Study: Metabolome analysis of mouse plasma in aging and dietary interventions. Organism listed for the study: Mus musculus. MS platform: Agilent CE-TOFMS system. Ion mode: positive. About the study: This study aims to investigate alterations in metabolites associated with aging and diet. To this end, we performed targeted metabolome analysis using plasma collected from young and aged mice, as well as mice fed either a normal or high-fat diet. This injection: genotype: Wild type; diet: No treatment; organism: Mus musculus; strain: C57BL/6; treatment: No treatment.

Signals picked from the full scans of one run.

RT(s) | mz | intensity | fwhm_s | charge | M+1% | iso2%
1870 | 68.997 | 5.7e3 | 85 | - | - | -
1871 | 137.032 | 2.3e3 | 62 | - | - | -
1873 | 66.507 | 5.1e3 | 7 | - | - | -
1874 | 64.877 | 2.1e3 | 7 | - | - | -
1874 | 129.029 | 7.4e3 | 18 | - | - | -
1874 | 66.460 | 5.6e3 | 7 | - | - | -
1874 | 203.078 | 2.8e3 | 42 | - | - | -
1877 | 68.019 | 3.8e3 | 9 | - | - | -
1877 | 67.342 | 2.4e3 | 10 | - | - | -
1878 | 153.031 | 6.8e3 | 7 | - | - | -
1878 | 64.019 | 2.7e3 | 6 | - | - | -
1879 | 116.996 | 4.8e3 | 12 | - | - | -
1879 | 67.531 | 2.2e3 | 10 | - | - | -
1881 | 153.035 | 7.3e3 | 9 | - | - | -
1881 | 182.038 | 2.9e3 | 7 | - | - | -
1882 | 68.068 | 2.8e3 | 5 | - | - | -
1884 | 107.073 | 3.4e3 | 17 | - | - | -
1884 | 93.053 | 3.2e3 | 3 | - | - | -
1885 | 66.714 | 4.0e3 | 6 | - | - | -
1886 | 425.219 | 6.6e3 | 21 | - | - | -
1886 | 83.149 | 2.7e3 | 31 | - | - | -
1886 | 66.837 | 3.6e3 | 5 | - | - | -
1886 | 267.228 | 2.3e3 | 10 | - | - | -
1887 | 64.914 | 2.1e3 | 5 | - | - | -
1889 | 51.106 | 2.4e3 | 38 | - | - | -
1890 | 66.230 | 8.2e3 | 13 | - | - | -
1890 | 93.050 | 3.5e3 | 10 | - | - | -
1890 | 64.960 | 2.2e3 | 4 | - | - | -
1890 | 116.996 | 4.8e3 | 13 | - | - | -
1890 | 385.291 | 2.9e3 | 206 | - | - | -
1891 | 116.986 | 4.2e3 | 5 | - | - | -
1891 | 84.961 | 2.6e3 | 21 | - | - | -
1892 | 162.995 | 3.5e3 | 7 | - | - | -
1892 | 64.016 | 2.9e3 | 9 | - | - | -
1893 | 425.213 | 6.2e3 | 11 | - | - | -
1894 | 107.069 | 3.9e3 | 3 | - | - | -
1895 | 97.172 | 3.9e3 | 17 | - | - | -
1896 | 67.021 | 3.1e3 | 5 | - | - | -
1896 | 87.081 | 2.9e3 | 21 | - | - | -
1896 | 83.149 | 2.6e3 | 7 | - | - | -
1897 | 84.962 | 2.5e3 | 5 | - | - | -
1898 | 153.035 | 7.1e3 | 12 | - | - | -
1898 | 67.209 | 3.0e3 | 5 | - | - | -
1898 | 64.020 | 2.4e3 | 6 | - | - | -
1900 | 67.522 | 2.2e3 | 5 | - | - | -
1900 | 67.503 | 2.3e3 | 5 | - | - | -
1902 | 425.212 | 6.1e3 | 6 | - | - | -
1903 | 425.220 | 6.8e3 | 19 | - | - | -
1903 | 107.069 | 4.0e3 | 8 | - | - | -
1904 | 129.033 | 7.4e3 | 31 | - | - | -
1905 | 66.992 | 3.2e3 | 6 | - | - | -
1905 | 182.038 | 2.9e3 | 4 | - | - | -
1905 | 97.203 | 2.3e3 | 5 | - | - | -
1906 | 67.474 | 2.2e3 | 7 | - | - | -
1906 | 64.975 | 2.8e3 | 9 | - | - | -
1906 | 297.245 | 2.7e3 | 16 | - | - | -
1906 | 197.229 | 2.3e3 | 74 | - | - | -
1908 | 64.017 | 3.2e3 | 10 | - | - | -
1908 | 68.072 | 2.7e3 | 7 | - | - | -
1908 | 153.031 | 7.2e3 | 11 | - | - | -
1908 | 66.427 | 5.7e3 | 3 | - | - | -
1910 | 153.035 | 7.3e3 | 11 | - | - | -
1910 | 162.995 | 4.4e3 | 24 | - | - | -
1910 | 66.841 | 3.6e3 | 3 | - | - | -
1910 | 165.015 | 2.8e3 | 88 | - | - | -
1910 | 84.962 | 2.8e3 | 29 | - | - | -
1910 | 101.009 | 2.4e3 | 63 | - | - | -
1910 | 111.995 | 2.2e3 | 11 | - | - | -
1910 | 162.991 | 4.6e3 | 14 | - | - | -
1910 | 135.028 | 3.5e3 | 25 | - | - | -
1911 | 107.072 | 3.2e3 | 4 | - | - | -
1911 | 64.979 | 2.6e3 | 5 | - | - | -
1912 | 66.615 | 4.6e3 | 7 | - | - | -
1912 | 87.082 | 2.4e3 | 18 | - | - | -
1912 | 66.474 | 5.2e3 | 5 | - | - | -
1912 | 267.235 | 2.4e3 | 17 | - | - | -
1913 | 66.029 | 8.8e3 | 8 | - | - | -
1914 | 457.353 | 3.2e3 | 147 | - | - | -
1915 | 129.029 | 8.1e3 | 11 | - | - | -
1918 | 153.031 | 7.4e3 | 7 | - | - | -
1918 | 66.550 | 4.9e3 | 7 | - | - | -
1918 | 107.072 | 3.3e3 | 5 | - | - | -
1918 | 93.053 | 3.6e3 | 19 | - | - | -
1919 | 66.507 | 5.0e3 | 7 | - | - | -
1919 | 135.023 | 3.3e3 | 8 | - | - | -
1919 | 67.408 | 2.3e3 | 5 | - | - | -
1920 | 66.484 | 5.4e3 | 9 | - | - | -
1920 | 297.239 | 2.5e3 | 8 | - | - | -
1920 | 66.606 | 4.6e3 | 7 | - | - | -
1920 | 66.804 | 3.8e3 | 5 | - | - | -
1921 | 66.993 | 3.2e3 | 3 | - | - | -
1922 | 97.212 | 2.4e3 | 5 | - | - | -
1922 | 67.550 | 2.1e3 | 6 | - | - | -
1923 | 129.033 | 7.1e3 | 7 | - | - | -
1924 | 66.253 | 7.9e3 | 5 | - | - | -
1924 | 66.409 | 5.7e3 | 6 | - | - | -
1925 | 67.219 | 3.0e3 | 6 | - | - | -
1926 | 97.171 | 4.6e3 | 13 | - | - | -
1926 | 68.016 | 4.2e3 | 7 | - | - | -
1926 | 97.203 | 3.1e3 | 8 | - | - | -
